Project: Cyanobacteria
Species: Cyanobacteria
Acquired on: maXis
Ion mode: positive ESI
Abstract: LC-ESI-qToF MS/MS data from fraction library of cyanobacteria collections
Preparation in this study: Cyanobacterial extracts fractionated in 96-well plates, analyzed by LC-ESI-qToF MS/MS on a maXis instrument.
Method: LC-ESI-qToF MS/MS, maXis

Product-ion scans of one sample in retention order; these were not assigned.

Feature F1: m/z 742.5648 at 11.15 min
	132.986 28
	158.964 40
	226.951 31
	242.288 35
	270.000 31
	335.193 27
	405.262 74
	406.254 44
	415.265 27
	461.297 28
	475.200 30
	674.521 31
	740.522 43
	742.557 999

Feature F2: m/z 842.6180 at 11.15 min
	226.952 338
	294.937 99
	405.263 83
	418.270 70
	419.276 221
	430.919 83
	566.888 107
	634.870 99
	771.533 60
	838.917 52
	839.502 57
	840.510 522
	840.617 88
	842.608 999

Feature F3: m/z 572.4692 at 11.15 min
	160.969 74
	214.154 85
	280.278 69
	365.832 69
	441.300 79
	497.353 74
	516.310 71
	530.529 86
	531.533 102
	532.535 91
	540.838 69
	569.452 146
	570.456 141
	572.463 999

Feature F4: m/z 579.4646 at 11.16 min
	101.958 111
	123.044 103
	226.958 105
	307.107 105
	342.713 115
	409.298 113
	437.279 111
	465.529 105
	476.293 105
	492.555 199
	576.389 113
	576.457 214
	577.645 130
	579.462 999

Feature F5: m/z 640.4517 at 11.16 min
	173.154 100
	284.826 104
	349.104 102
	483.376 104
	507.129 155
	568.645 108
	569.457 214
	570.456 316
	572.463 999
	573.469 569
	576.456 118
	637.439 177
	638.434 131
	640.444 510

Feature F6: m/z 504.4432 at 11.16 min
	184.899 565
	250.248 464
	256.264 666
	278.211 999
	279.207 434
	284.298 575
	302.172 434
	306.327 434
	419.326 464
	439.164 747
	444.226 474
	450.966 454
	501.341 737
	502.489 605

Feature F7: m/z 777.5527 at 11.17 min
	226.953 121
	365.233 60
	371.155 53
	494.564 109
	522.605 109
	572.469 63
	773.547 63
	774.528 84
	774.593 75
	774.878 103
	775.532 521
	775.622 124
	775.881 67
	777.548 999

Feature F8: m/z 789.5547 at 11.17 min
	151.103 60
	177.164 53
	221.155 52
	226.951 97
	242.940 57
	263.123 54
	431.230 50
	447.910 56
	583.885 73
	728.530 63
	786.514 65
	787.538 136
	787.895 63
	789.550 999

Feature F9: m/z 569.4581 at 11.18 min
	136.110 165
	146.109 150
	158.965 361
	226.952 714
	296.869 144
	318.282 173
	362.927 250
	416.252 238
	430.914 526
	464.521 147
	512.366 144
	529.464 191
	567.448 144
	569.452 999

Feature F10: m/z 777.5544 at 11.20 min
	173.082 92
	226.954 176
	271.143 82
	436.270 89
	495.567 119
	605.407 85
	773.853 92
	774.494 94
	774.529 83
	774.875 198
	775.533 953
	775.833 86
	775.876 163
	777.548 999

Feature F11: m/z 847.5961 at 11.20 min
	226.953 101
	306.199 107
	338.348 67
	343.252 77
	495.580 81
	567.456 70
	628.507 69
	816.092 70
	843.596 162
	844.511 204
	844.611 154
	845.512 82
	845.581 207
	847.588 999

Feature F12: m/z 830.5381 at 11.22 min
	226.952 54
	227.152 49
	307.239 51
	352.900 65
	358.276 70
	405.260 669
	406.269 195
	407.264 70
	428.277 73
	448.260 59
	762.559 51
	767.468 63
	828.571 110
	830.528 999

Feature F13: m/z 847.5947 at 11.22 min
	226.949 194
	419.322 84
	430.919 133
	494.574 112
	643.101 102
	679.437 95
	814.567 115
	815.090 98
	843.500 148
	843.606 92
	844.589 148
	845.559 149
	845.599 124
	847.590 999

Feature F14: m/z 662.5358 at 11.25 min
	184.888 251
	322.270 248
	323.131 184
	411.310 999
	456.837 211
	596.465 214
	630.498 353
	632.526 224
	643.448 258
	658.468 218
	659.417 248
	659.477 601
	660.507 371
	660.556 204

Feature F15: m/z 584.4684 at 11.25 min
	107.967 58
	124.042 66
	226.950 106
	299.256 61
	355.291 59
	430.909 99
	486.364 70
	520.268 70
	536.568 80
	581.411 104
	581.661 79
	582.396 184
	582.898 160
	584.462 999

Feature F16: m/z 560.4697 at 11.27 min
	135.085 56
	150.087 47
	198.962 47
	275.868 62
	278.250 50
	308.255 50
	331.150 60
	369.194 50
	516.513 137
	544.473 79
	557.361 62
	558.454 64
	558.556 247
	560.465 999

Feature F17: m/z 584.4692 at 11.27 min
	175.132 109
	226.954 106
	256.121 115
	282.315 161
	318.097 104
	341.212 106
	362.928 117
	379.910 141
	451.232 113
	472.488 128
	582.404 413
	582.451 104
	582.904 337
	584.464 999

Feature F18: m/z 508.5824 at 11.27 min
	155.098 36
	182.067 37
	226.954 48
	242.288 34
	256.264 60
	257.273 53
	270.315 60
	284.296 43
	318.790 50
	332.132 39
	371.163 63
	465.258 37
	472.263 36
	508.579 999

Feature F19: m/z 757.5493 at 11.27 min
	226.955 98
	446.805 41
	535.318 91
	644.519 51
	647.441 44
	687.854 41
	713.373 68
	746.794 41
	753.559 41
	754.550 152
	754.587 105
	755.444 78
	755.559 139
	757.542 999

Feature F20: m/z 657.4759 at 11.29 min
	324.291 16
	393.256 17
	524.824 15
	531.325 16
	556.369 17
	592.488 29
	593.481 14
	606.766 13
	614.474 16
	639.471 15
	654.439 13
	655.444 17
	655.517 18
	657.468 999

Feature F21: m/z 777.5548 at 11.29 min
	123.101 37
	295.208 38
	298.272 45
	320.194 39
	357.254 45
	494.560 64
	682.463 38
	774.498 74
	774.569 50
	774.877 98
	775.527 102
	775.594 62
	775.889 81
	777.545 999

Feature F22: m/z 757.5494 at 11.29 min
	92.913 82
	112.121 80
	119.086 85
	226.953 143
	446.337 80
	471.337 86
	522.594 151
	567.895 85
	711.488 89
	754.557 362
	755.456 85
	755.556 344
	755.817 91
	757.539 999

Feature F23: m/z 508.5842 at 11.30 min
	116.132 38
	127.148 48
	132.984 38
	171.064 38
	197.122 41
	238.254 40
	250.257 76
	256.264 90
	362.938 38
	390.273 38
	470.331 44
	474.111 40
	506.524 58
	508.578 999

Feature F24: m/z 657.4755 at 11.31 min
	119.086 23
	149.055 27
	252.876 29
	292.194 31
	360.286 22
	372.170 23
	531.328 32
	571.350 27
	592.486 24
	654.435 34
	654.467 39
	654.948 22
	655.445 28
	657.467 999

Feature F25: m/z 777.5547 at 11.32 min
	200.958 35
	226.957 70
	272.201 41
	479.337 47
	494.562 89
	523.610 42
	761.970 43
	773.558 57
	774.546 52
	774.870 96
	775.530 160
	775.599 49
	775.869 61
	777.548 999

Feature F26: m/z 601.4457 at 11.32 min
	123.095 35
	137.018 58
	158.963 52
	226.952 87
	362.927 43
	419.292 38
	448.282 36
	527.406 107
	528.402 63
	585.413 59
	598.407 38
	599.424 41
	599.516 50
	601.440 999

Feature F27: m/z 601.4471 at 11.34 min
	137.017 62
	362.924 57
	415.906 40
	489.261 36
	502.398 40
	502.509 36
	509.389 42
	510.397 57
	527.405 118
	598.393 62
	598.465 66
	599.414 43
	599.449 67
	601.441 999

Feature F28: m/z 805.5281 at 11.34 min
	146.120 164
	158.964 134
	226.954 316
	484.326 106
	549.392 297
	572.467 168
	601.439 353
	602.443 123
	739.419 131
	773.556 125
	801.553 114
	803.542 148
	803.563 161
	805.518 999

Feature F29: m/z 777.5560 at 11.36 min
	158.967 12
	226.952 15
	227.200 6
	494.565 10
	773.554 7
	773.576 6
	774.563 7
	774.875 17
	775.538 8
	775.596 9
	775.882 6
	777.550 999

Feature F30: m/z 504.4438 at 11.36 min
	131.005 74
	177.124 67
	221.114 71
	254.757 74
	256.258 95
	268.290 73
	278.208 104
	284.293 117
	371.166 71
	439.151 86
	439.350 68
	472.430 82
	502.483 76
	504.437 999

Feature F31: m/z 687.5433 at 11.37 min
	226.952 65
	301.723 55
	409.274 52
	421.235 56
	548.464 76
	549.400 60
	549.464 139
	572.486 54
	601.428 86
	602.463 55
	684.430 70
	685.436 262
	685.522 73
	687.538 999

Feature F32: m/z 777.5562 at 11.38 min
	226.959 9
	691.429 5
	773.584 6
	774.561 10
	774.874 11
	775.526 8
	775.565 6
	775.890 6
	777.550 999

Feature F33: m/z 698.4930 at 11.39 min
	158.967 313
	226.952 363
	276.196 73
	279.190 72
	362.929 205
	430.913 252
	498.900 91
	560.466 89
	566.893 198
	614.449 72
	661.964 76
	696.012 116
	696.507 95
	698.487 999

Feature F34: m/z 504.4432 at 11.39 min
	205.200 92
	226.956 73
	229.154 70
	234.888 75
	278.211 161
	320.860 122
	359.943 76
	371.172 92
	436.947 71
	466.432 73
	501.337 71
	502.366 116
	502.501 156
	504.438 999

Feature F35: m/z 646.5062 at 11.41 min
	226.951 246
	264.196 114
	282.280 177
	330.243 119
	364.291 123
	504.379 177
	611.431 142
	629.026 114
	642.936 123
	643.513 464
	644.434 130
	644.515 274
	644.627 155
	646.504 999

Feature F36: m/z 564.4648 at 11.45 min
	158.966 268
	226.951 772
	268.300 160
	282.284 145
	284.292 94
	294.940 250
	350.266 100
	362.928 480
	430.916 435
	498.910 103
	527.377 112
	561.403 187
	562.347 103
	564.460 999

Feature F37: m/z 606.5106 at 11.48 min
	135.011 68
	166.993 64
	226.954 80
	282.314 65
	284.266 64
	336.925 70
	401.949 101
	409.258 68
	539.733 67
	603.407 73
	603.452 144
	603.535 175
	604.530 174
	606.504 999

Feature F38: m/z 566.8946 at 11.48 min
	158.968 226
	226.952 558
	227.176 122
	284.297 124
	294.936 194
	362.930 999
	426.981 131
	430.914 392
	431.916 116
	498.281 112
	498.930 108
	520.542 105
	563.552 107
	564.455 352

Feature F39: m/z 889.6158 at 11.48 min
	226.951 451
	459.317 133
	494.562 121
	591.263 146
	592.260 139
	609.266 170
	787.509 308
	788.509 274
	828.552 121
	872.562 162
	885.604 121
	886.614 202
	887.566 999
	889.611 453

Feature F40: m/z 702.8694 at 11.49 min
	158.967 393
	226.953 880
	362.925 244
	430.918 504
	449.316 125
	498.901 162
	566.461 136
	566.886 281
	634.871 159
	698.991 527
	699.489 999
	699.571 123
	699.989 312
	700.489 187

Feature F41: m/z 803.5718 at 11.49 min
	105.076 110
	158.965 157
	226.953 270
	430.916 157
	496.564 101
	498.914 124
	522.599 105
	529.318 92
	545.299 108
	642.436 101
	666.811 89
	800.594 244
	801.548 288
	803.566 999

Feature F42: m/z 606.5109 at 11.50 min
	158.966 163
	226.955 194
	239.090 153
	284.340 103
	316.067 101
	320.320 103
	448.380 110
	497.284 335
	508.544 112
	569.451 155
	603.416 153
	603.545 161
	604.530 124
	606.508 999

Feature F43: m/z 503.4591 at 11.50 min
	163.038 66
	184.892 129
	185.892 78
	186.897 63
	212.071 73
	320.862 63
	321.863 79
	324.891 67
	373.166 73
	439.150 81
	460.374 66
	500.519 98
	501.340 155
	503.454 999

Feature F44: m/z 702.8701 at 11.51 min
	158.967 213
	226.953 999
	296.068 125
	362.928 366
	430.914 993
	498.898 248
	566.888 274
	669.958 149
	698.479 153
	698.986 631
	699.488 815
	699.989 361
	700.475 136
	702.879 254

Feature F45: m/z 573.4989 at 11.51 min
	185.176 86
	200.956 100
	226.952 295
	299.980 86
	363.170 138
	407.195 84
	530.547 84
	554.515 98
	559.473 104
	570.056 164
	570.406 155
	570.726 166
	570.840 104
	573.499 999

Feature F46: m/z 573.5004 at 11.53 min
	111.116 120
	158.971 117
	267.291 115
	378.263 115
	415.331 204
	417.329 122
	430.929 127
	485.195 138
	507.130 199
	530.789 131
	570.405 166
	571.438 166
	571.482 171
	573.498 999

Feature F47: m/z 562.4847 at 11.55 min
	158.966 180
	226.953 358
	294.945 160
	362.925 93
	430.916 216
	431.325 171
	434.308 100
	532.364 94
	559.382 120
	559.521 125
	560.392 125
	560.464 165
	560.557 142
	562.482 999

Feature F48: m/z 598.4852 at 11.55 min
	158.962 95
	226.953 205
	266.290 57
	312.323 59
	362.930 108
	509.292 77
	554.990 63
	558.564 58
	595.387 147
	595.453 64
	595.505 58
	595.657 69
	596.415 87
	598.483 999

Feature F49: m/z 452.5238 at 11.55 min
	212.239 38
	214.254 56
	226.956 45
	261.027 45
	314.949 38
	371.169 45
	387.733 50
	414.267 41
	418.249 43
	444.229 44
	450.267 61
	450.366 37
	450.508 39
	452.519 999

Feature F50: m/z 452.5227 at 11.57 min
	159.120 51
	173.154 50
	176.934 56
	229.284 56
	239.135 61
	242.294 64
	258.273 50
	259.022 55
	300.288 51
	381.248 52
	401.284 77
	430.926 64
	449.371 53
	452.522 999

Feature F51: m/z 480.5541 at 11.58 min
	147.121 41
	215.204 43
	226.956 70
	243.285 51
	256.270 75
	269.296 55
	279.048 50
	280.139 42
	282.836 45
	434.358 42
	442.377 43
	477.395 42
	478.536 59
	480.552 999

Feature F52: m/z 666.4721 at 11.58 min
	158.966 116
	226.951 137
	253.169 52
	265.966 51
	415.235 51
	430.915 53
	499.905 51
	596.521 50
	598.482 999
	599.483 211
	600.483 90
	620.466 63
	662.748 62
	663.762 56

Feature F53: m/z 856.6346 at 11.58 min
	156.139 68
	158.963 106
	226.956 227
	241.281 67
	256.237 83
	271.111 68
	419.279 210
	447.903 72
	494.568 412
	568.909 78
	725.121 69
	853.573 122
	854.588 114
	856.626 999

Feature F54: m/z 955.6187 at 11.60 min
	255.121 156
	271.149 169
	299.148 135
	315.142 157
	387.198 101
	387.247 131
	430.915 134
	431.226 113
	431.282 147
	475.303 93
	840.538 409
	841.543 280
	842.540 153
	955.611 999

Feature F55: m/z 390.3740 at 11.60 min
	149.022 27
	252.884 35
	255.180 31
	262.227 26
	276.193 24
	291.230 24
	317.130 25
	320.858 26
	321.165 27
	331.263 27
	334.262 27
	356.825 27
	388.387 27
	390.371 999

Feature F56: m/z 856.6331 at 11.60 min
	226.952 145
	228.967 62
	419.276 171
	430.911 66
	494.569 999
	495.568 153
	586.474 124
	704.415 63
	804.939 66
	853.677 160
	853.814 93
	854.589 84
	854.669 118
	856.629 694

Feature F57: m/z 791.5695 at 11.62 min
	133.107 15
	158.968 20
	200.955 14
	226.951 33
	229.220 21
	423.351 14
	480.464 16
	507.303 17
	551.484 13
	652.100 17
	689.459 13
	722.260 14
	789.549 196
	791.563 999

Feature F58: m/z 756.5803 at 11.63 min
	158.974 55
	177.113 52
	196.077 58
	226.947 60
	390.373 161
	391.372 124
	419.277 129
	702.857 58
	711.375 69
	727.521 47
	752.585 70
	753.625 55
	754.527 51
	756.572 999

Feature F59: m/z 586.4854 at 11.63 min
	148.051 65
	226.952 112
	264.206 68
	310.107 65
	334.270 68
	343.156 86
	373.278 65
	453.167 102
	565.543 65
	582.901 91
	583.427 169
	583.475 104
	584.485 67
	586.478 999

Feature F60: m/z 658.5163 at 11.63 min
	215.101 95
	226.952 172
	325.164 138
	524.825 115
	586.481 127
	587.480 117
	609.447 106
	629.485 108
	640.496 97
	647.621 127
	651.866 97
	656.340 106
	656.509 187
	658.510 999

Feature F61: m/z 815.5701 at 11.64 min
	200.951 76
	226.951 84
	349.199 49
	362.933 46
	405.254 42
	420.286 42
	452.514 67
	465.246 44
	489.348 50
	490.370 42
	560.330 109
	811.585 52
	812.532 94
	815.561 999

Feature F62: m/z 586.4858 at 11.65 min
	209.137 82
	226.956 180
	231.100 78
	338.227 82
	362.936 79
	434.389 76
	471.188 81
	524.376 93
	553.391 84
	567.511 88
	583.410 107
	584.371 95
	584.463 130
	586.479 999

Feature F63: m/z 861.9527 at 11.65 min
	158.965 121
	184.892 77
	226.951 182
	263.162 74
	494.567 999
	495.569 520
	496.576 245
	497.568 88
	791.557 233
	792.566 216
	857.613 107
	858.541 130
	858.631 114
	859.542 103

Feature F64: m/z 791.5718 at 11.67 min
	789.548 11
	791.564 999

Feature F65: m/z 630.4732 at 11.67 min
	147.046 34
	158.965 49
	226.955 105
	318.143 38
	362.926 131
	401.276 31
	430.914 56
	562.478 999
	563.483 281
	564.488 139
	627.436 36
	628.391 61
	628.442 44
	628.532 37

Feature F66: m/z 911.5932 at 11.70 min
	158.961 93
	226.953 99
	315.143 125
	343.172 111
	387.199 146
	387.248 125
	520.577 94
	522.597 999
	523.601 321
	796.507 254
	797.505 103
	909.603 221
	909.642 164
	911.585 435

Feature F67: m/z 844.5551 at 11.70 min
	226.953 83
	294.943 134
	305.255 72
	350.187 105
	419.276 999
	420.283 464
	428.272 68
	448.256 131
	452.518 180
	455.311 118
	574.479 159
	840.577 90
	841.583 94
	844.549 603

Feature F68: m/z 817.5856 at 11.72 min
	140.991 28
	158.962 32
	294.937 64
	373.201 28
	413.319 56
	419.294 28
	586.473 27
	813.627 44
	814.569 44
	815.514 57
	815.647 38
	815.998 27
	816.039 39
	817.581 999

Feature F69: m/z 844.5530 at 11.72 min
	135.079 191
	158.963 210
	226.951 425
	294.942 328
	419.278 999
	420.282 399
	452.523 246
	453.528 216
	801.429 169
	841.553 155
	841.612 146
	842.589 165
	842.655 244
	844.548 954

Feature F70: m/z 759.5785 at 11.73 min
	226.953 182
	352.919 123
	365.208 118
	432.317 123
	494.563 221
	522.596 125
	535.331 143
	562.485 127
	647.439 217
	756.573 345
	757.027 198
	757.510 170
	757.575 257
	759.571 999

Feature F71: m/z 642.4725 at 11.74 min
	158.968 79
	286.292 49
	389.330 59
	562.473 50
	574.479 999
	575.483 313
	576.481 89
	596.466 130
	597.460 53
	639.544 51
	640.397 53
	640.434 270
	640.501 53
	640.949 175

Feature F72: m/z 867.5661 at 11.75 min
	211.094 200
	226.950 183
	228.151 225
	255.118 190
	299.144 185
	343.172 277
	343.218 188
	359.216 168
	387.251 251
	403.245 155
	709.431 177
	752.478 447
	753.484 208
	867.554 999

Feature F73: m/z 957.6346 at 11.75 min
	226.951 283
	243.122 175
	315.185 192
	343.170 171
	403.245 212
	431.276 180
	447.277 173
	475.297 184
	574.481 201
	825.498 246
	840.530 564
	841.537 324
	955.605 335
	957.624 999

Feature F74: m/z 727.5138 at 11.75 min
	184.892 161
	226.954 265
	320.861 244
	343.081 174
	376.300 164
	562.479 204
	566.885 171
	574.476 277
	685.432 606
	686.436 591
	699.014 161
	723.519 228
	724.515 195
	727.505 999

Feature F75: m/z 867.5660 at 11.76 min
	183.063 83
	226.953 114
	244.088 71
	271.115 135
	299.144 177
	315.143 123
	343.173 255
	362.202 110
	388.258 71
	403.252 69
	566.892 93
	752.484 360
	753.487 280
	867.555 999

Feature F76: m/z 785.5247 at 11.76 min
	226.953 172
	255.229 59
	419.240 64
	430.916 50
	533.309 251
	534.309 62
	535.319 65
	575.353 91
	653.473 96
	655.505 56
	782.639 49
	783.497 74
	783.560 105
	785.514 999

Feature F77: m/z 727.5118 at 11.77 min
	226.952 352
	306.204 132
	381.203 117
	456.845 107
	567.255 113
	586.471 105
	592.815 122
	661.486 97
	685.433 445
	686.426 354
	724.546 113
	725.035 111
	725.568 146
	727.503 999

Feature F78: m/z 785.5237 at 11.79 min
	226.999 786
	255.287 444
	349.273 385
	419.323 908
	430.997 310
	533.415 812
	534.420 385
	575.463 513
	577.484 401
	579.146 305
	653.609 823
	743.619 444
	783.667 492
	783.716 999

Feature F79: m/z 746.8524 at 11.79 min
	165.122 134
	226.999 170
	363.015 129
	365.279 185
	447.413 132
	487.312 132
	615.594 123
	644.617 144
	693.482 123
	709.525 999
	710.530 384
	711.523 319
	743.720 253
	744.978 140

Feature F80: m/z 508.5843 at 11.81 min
	137.873 350
	142.153 491
	233.200 403
	284.354 587
	306.243 368
	371.229 999
	372.005 429
	373.988 333
	375.213 394
	439.236 631
	469.450 447
	505.534 377
	506.322 465
	506.424 456

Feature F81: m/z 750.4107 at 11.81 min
	226.998 102
	362.994 52
	447.360 76
	475.432 53
	494.669 98
	653.440 54
	693.490 96
	709.524 999
	710.528 565
	711.526 520
	712.532 166
	746.999 142
	747.729 89
	748.008 158

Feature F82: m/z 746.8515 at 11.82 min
	418.450 70
	447.361 93
	494.669 163
	589.937 65
	601.543 122
	602.546 124
	694.492 84
	709.524 999
	710.529 377
	711.529 150
	743.623 55
	743.722 89
	744.660 81
	744.719 101

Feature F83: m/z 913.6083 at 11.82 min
	226.996 619
	255.182 137
	299.211 137
	363.001 301
	431.009 151
	494.669 192
	522.704 999
	523.708 591
	909.771 182
	909.838 226
	910.786 200
	910.843 224
	911.781 194
	911.834 159

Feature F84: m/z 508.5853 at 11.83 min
	143.022 55
	207.176 50
	254.289 64
	256.271 85
	270.319 64
	438.258 54
	439.075 62
	439.147 56
	495.765 54
	505.321 50
	505.421 62
	505.561 57
	506.555 137
	508.581 999

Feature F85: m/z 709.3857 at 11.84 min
	226.955 126
	272.153 117
	428.363 124
	450.269 126
	466.533 180
	494.558 142
	571.753 138
	574.482 999
	575.484 207
	576.493 223
	706.479 149
	707.502 187
	707.824 124
	709.392 151

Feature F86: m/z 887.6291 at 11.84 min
	226.954 245
	430.908 111
	494.566 999
	495.568 317
	496.581 123
	575.389 116
	602.404 136
	617.373 122
	618.367 132
	672.490 111
	786.522 143
	885.572 203
	885.613 166
	887.620 641

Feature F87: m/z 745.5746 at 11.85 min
	227.965 52
	408.247 69
	494.569 64
	515.004 45
	524.849 49
	574.471 54
	601.419 167
	602.417 49
	693.345 81
	709.378 999
	710.390 145
	741.583 47
	743.511 180
	743.569 67

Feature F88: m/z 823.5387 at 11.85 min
	211.095 113
	226.951 79
	228.145 97
	299.144 79
	299.195 87
	315.198 88
	387.244 88
	431.272 91
	708.453 149
	709.454 131
	819.571 88
	821.341 82
	821.583 122
	823.531 999

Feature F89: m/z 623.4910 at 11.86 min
	158.998 89
	226.952 114
	252.879 98
	324.198 123
	340.358 201
	464.529 88
	522.599 77
	591.489 79
	595.444 85
	620.521 153
	621.455 113
	621.465 138
	621.534 89
	623.483 999

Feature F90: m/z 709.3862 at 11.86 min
	184.900 100
	226.953 153
	273.190 96
	322.281 180
	456.845 110
	466.522 188
	494.561 121
	540.309 94
	574.478 999
	575.481 658
	576.480 145
	663.441 133
	707.489 110
	707.561 104

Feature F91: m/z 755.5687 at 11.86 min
	158.964 53
	235.122 63
	245.155 46
	432.312 95
	617.371 127
	618.382 67
	673.340 47
	695.341 71
	710.381 295
	711.379 970
	712.382 523
	713.379 230
	714.379 79
	755.559 999
